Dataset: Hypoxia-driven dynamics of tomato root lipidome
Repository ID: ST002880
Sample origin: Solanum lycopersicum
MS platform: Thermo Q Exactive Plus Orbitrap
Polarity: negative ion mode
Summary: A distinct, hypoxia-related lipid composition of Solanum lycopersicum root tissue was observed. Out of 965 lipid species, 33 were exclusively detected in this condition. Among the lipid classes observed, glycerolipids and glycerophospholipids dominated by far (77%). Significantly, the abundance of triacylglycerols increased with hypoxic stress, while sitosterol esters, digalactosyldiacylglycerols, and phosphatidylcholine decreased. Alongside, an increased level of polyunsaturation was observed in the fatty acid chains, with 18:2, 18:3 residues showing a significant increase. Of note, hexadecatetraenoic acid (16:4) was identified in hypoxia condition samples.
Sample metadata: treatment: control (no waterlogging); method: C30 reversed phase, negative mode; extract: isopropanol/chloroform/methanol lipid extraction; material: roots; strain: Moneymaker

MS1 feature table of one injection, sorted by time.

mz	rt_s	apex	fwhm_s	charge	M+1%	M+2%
666.0600	178	3.2e5	18	-	-	-
116.9235	178	9.2e4	24	-	-	-
187.9259	178	8.3e4	246	-	-	-
193.9311	178	5.9e4	24	-	-	-
585.3047	179	2.5e5	15	1	29	-
390.2863	180	6.7e4	16	-	-	-
699.3812	182	1.4e5	29	1	39	-
480.3088	182	1.0e5	21	-	-	-
458.2738	182	7.6e4	10	-	-	-
314.8606	182	7.2e4	75	-	-	-
106.0396	182	7.1e4	8	-	-	-
204.8820	182	5.5e4	153	-	-	-
241.9134	183	1.6e5	112	-	-	-
129.9351	185	1.1e5	47	-	-	-
807.4022	186	1.8e5	14	1	40	14
248.9604	186	1.1e5	7	-	-	-
206.8827	186	8.3e4	194	-	-	-
171.9308	186	5.8e4	86	-	-	-
219.1751	186	5.6e4	11	-	-	-
160.8916	188	9.8e4	43	-	-	-
144.9168	188	8.6e4	21	-	-	-
113.0231	191	1.6e5	15	-	-	-
601.2076	191	6.5e4	11	-	-	-
597.1883	191	5.9e4	13	-	-	-
100.9245	192	4.6e5	32	-	-	-
381.2318	192	1.6e5	11	1	25	-
115.8798	192	9.4e4	11	-	-	-
935.3948	192	7.6e4	38	1	77	41
567.3498	192	5.4e4	29	-	-	-
115.9152	194	1.3e5	57	-	-	-
109.0394	194	5.6e4	11	-	-	-
432.2966	197	7.4e4	26	-	-	-
190.9205	199	1.7e5	252	-	-	-
572.3842	200	2.2e5	27	-	-	-
566.3463	200	1.8e5	30	-	-	-
101.9400	201	2.8e5	244	-	-	-
497.2888	201	1.9e5	17	1	37	-
444.1247	201	1.2e5	17	1	34	-
112.9804	201	9.0e4	54	-	-	-
144.8669	201	6.6e4	17	-	-	-
